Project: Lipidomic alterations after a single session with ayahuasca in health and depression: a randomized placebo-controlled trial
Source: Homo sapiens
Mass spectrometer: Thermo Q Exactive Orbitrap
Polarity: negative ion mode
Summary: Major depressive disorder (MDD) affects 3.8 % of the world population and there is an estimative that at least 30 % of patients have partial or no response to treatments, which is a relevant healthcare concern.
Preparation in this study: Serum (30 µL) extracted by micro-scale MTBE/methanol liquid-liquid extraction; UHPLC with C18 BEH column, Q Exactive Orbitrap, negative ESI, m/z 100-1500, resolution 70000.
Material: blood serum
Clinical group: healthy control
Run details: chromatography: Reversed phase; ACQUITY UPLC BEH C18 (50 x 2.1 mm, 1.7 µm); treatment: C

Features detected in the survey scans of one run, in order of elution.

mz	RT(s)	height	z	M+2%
464.0157	705	2.4e5	-	-
284.0306	705	3.2e5	-	-
489.1916	705	3.2e5	-	-
141.0112	705	3.2e5	-	-
150.0018	705	2.3e5	-	-
320.1097	705	2.2e5	-	-
397.2235	705	1.9e5	-	-
327.1449	706	3.9e5	-	-
409.3323	706	3.4e5	-	-
255.1604	706	3.3e5	-	-
689.5571	706	2.8e5	-	-
282.2522	706	2.6e5	-	-
425.1950	706	2.4e5	-	-
269.1029	706	2.3e5	-	-
423.1792	707	4.6e5	-	-
394.1735	707	4.3e5	-	-
287.1865	707	3.8e5	-	-
457.2808	707	3.7e5	-	-
358.9618	707	3.1e5	-	-
366.9935	707	2.9e5	-	-
843.8891	707	2.8e5	-	-
355.1524	707	2.1e5	-	-
475.2550	708	4.9e5	-	-
461.3121	708	2.7e5	-	-
243.1965	708	2.7e5	-	-
197.0820	708	2.5e5	-	-
208.0156	708	2.0e5	-	-
477.2341	708	1.9e5	-	-
197.9632	708	4.3e5	-	-
399.2388	708	4.0e5	-	-
495.4418	708	3.4e5	-	-
253.1435	708	3.4e5	-	-
353.1734	708	3.1e5	-	-
515.3222	708	3.1e5	-	-
385.2960	708	2.8e5	-	-
491.2489	708	2.7e5	-	-
537.4886	708	2.7e5	-	-
519.1489	708	2.4e5	-	-
427.3064	708	2.4e5	-	-
417.2495	709	5.2e5	-	-
429.2128	709	4.3e5	-	-
433.2443	709	4.1e5	-	-
213.0155	709	4.0e5	-	-
173.0819	709	4.0e5	-	-
485.3082	709	3.1e5	-	-
369.2645	709	2.8e5	-	-
352.2126	709	2.8e5	-	-
297.1705	709	2.8e5	-	-
425.3638	709	2.8e5	-	-
357.1560	709	2.8e5	-	-
485.2757	709	2.4e5	-	-
149.0607	709	1.9e5	-	-
311.2592	710	4.0e5	-	-
317.1242	710	2.7e5	-	-
227.0538	710	2.6e5	-	-
297.2073	710	2.6e5	-	-
433.2806	710	2.3e5	-	-
461.2396	711	5.1e5	-	-
338.2396	711	4.5e5	-	-
155.1077	711	4.0e5	-	-
418.2155	711	3.6e5	-	-
621.0012	711	3.5e5	-	-
457.9988	711	2.8e5	-	-
257.0521	711	2.6e5	-	-
687.3630	711	2.2e5	-	-
345.1919	711	4.4e5	-	-
343.1400	711	2.5e5	-	-
508.2399	711	2.3e5	-	-
489.2705	712	4.0e5	-	-
387.2392	712	2.4e5	-	-
277.1292	712	2.2e5	-	-
301.1294	713	4.6e5	-	-
447.2237	713	4.2e5	-	-
301.2021	713	3.9e5	-	-
313.1296	713	3.3e5	-	-
321.1112	713	2.5e5	-	-
355.2125	713	2.4e5	-	-
495.2252	713	2.2e5	-	-
112.0768	713	2.0e5	-	-
519.0315	713	1.8e5	-	-
341.2333	713	4.5e5	-	-
309.2051	713	4.1e5	-	-
206.9945	713	3.8e5	-	-
287.1502	713	3.8e5	-	-
271.1553	713	3.4e5	-	-
501.3071	713	2.9e5	-	-
295.0954	714	3.3e5	-	-
281.1747	714	3.2e5	-	-
257.2396	714	3.2e5	-	-
313.2749	714	3.0e5	-	-
467.3740	714	2.8e5	-	-
213.0770	714	2.6e5	-	-
517.2647	715	2.8e5	-	-
353.2157	715	2.5e5	-	-
325.1422	715	2.4e5	-	-
150.0019	715	2.4e5	-	-
141.0921	715	2.3e5	-	-
255.1239	715	4.8e5	-	-
200.1738	715	4.4e5	-	-
323.2208	715	4.2e5	-	-
269.1761	715	3.4e5	-	-
315.2541	715	2.7e5	-	-
377.1820	715	2.4e5	-	-
221.1548	715	2.3e5	-	-
431.1917	715	2.1e5	-	-
397.2235	715	2.1e5	-	-
283.1553	716	4.4e5	-	-
422.3021	716	3.8e5	-	-
385.2597	716	3.3e5	-	-
125.0431	716	3.0e5	-	-
397.1625	716	2.6e5	-	-
496.2402	716	2.3e5	-	-
375.1663	717	5.1e5	-	-
285.1709	717	4.2e5	-	-
183.1026	717	3.7e5	-	-
311.2228	717	3.5e5	-	-
340.2938	717	3.3e5	-	-
231.1237	717	2.7e5	-	-
415.2705	717	2.4e5	-	-
195.1027	717	2.2e5	-	-
170.9113	717	1.9e5	-	-
347.1712	718	4.7e5	-	-
303.1814	718	4.3e5	-	-
517.3014	718	3.8e5	-	-
459.2236	718	3.6e5	-	-
399.2025	718	3.6e5	-	-
118.9183	718	3.5e5	-	-
419.2652	718	3.5e5	-	-
466.4345	718	3.1e5	-	-
243.1964	718	2.7e5	-	-
167.9317	718	2.6e5	-	-
579.5359	718	2.2e5	-	-
209.9489	718	2.1e5	-	-
343.1762	718	5.2e5	-	-
473.2791	718	4.9e5	-	-
453.3950	718	4.5e5	-	-
215.1289	718	4.4e5	-	-
303.1450	718	4.1e5	-	-
531.3174	718	3.2e5	-	-
445.2079	718	3.2e5	-	-
669.2954	718	3.0e5	-	-
465.4675	718	2.9e5	-	-
541.3224	718	2.4e5	-	-
245.1759	718	2.3e5	-	-
431.2649	718	2.3e5	-	-
153.0921	719	3.8e5	-	-
231.0874	719	3.3e5	-	-
347.2076	719	2.9e5	-	-
108.9965	719	2.6e5	-	-
489.2329	719	2.5e5	-	-
369.1917	719	2.5e5	-	-
537.4884	719	2.3e5	-	-
172.1060	719	2.2e5	-	-
285.2709	720	5.1e5	-	-
433.2081	720	4.5e5	-	-
367.2853	720	4.4e5	-	-
319.1399	720	3.5e5	-	-
151.0400	720	3.3e5	-	-
281.1747	720	2.7e5	-	-
321.1112	720	2.6e5	-	-
361.2234	721	5.1e5	-	-
299.2228	721	3.9e5	-	-
383.3168	721	3.4e5	-	-
377.2182	721	3.3e5	-	-
385.2234	721	3.2e5	-	-
494.2243	721	3.2e5	-	-
253.1074	721	3.0e5	-	-
313.2021	721	2.7e5	-	-
387.2390	721	2.7e5	-	-
287.2228	721	2.4e5	-	-
227.1290	721	5.1e5	-	-
383.2805	721	4.6e5	-	-
269.1760	721	4.1e5	-	-
213.1134	721	3.7e5	-	-
357.1559	721	3.3e5	-	-
139.0765	721	3.2e5	-	-
267.1238	721	2.9e5	-	-
317.1244	721	2.8e5	-	-
287.0447	721	2.8e5	-	-
358.9619	721	2.8e5	-	-
508.2396	721	2.7e5	-	-
353.3423	721	2.4e5	-	-
365.2363	721	2.4e5	-	-
451.3794	721	2.4e5	-	-
387.2753	721	2.2e5	-	-
158.1267	722	3.8e5	-	-
125.0972	722	3.0e5	-	-
591.5716	722	2.9e5	-	-
501.2707	722	2.8e5	-	-
394.2705	722	2.7e5	-	-
447.2711	722	2.3e5	-	-
545.3330	722	2.2e5	-	-
261.1708	722	2.1e5	-	-
403.2338	723	5.2e5	-	-
409.4051	723	3.9e5	-	-
487.2908	723	3.3e5	-	-
431.1917	723	2.9e5	-	-
371.2438	723	2.8e5	-	-
427.2339	723	2.8e5	-	-
314.1684	723	2.8e5	-	-
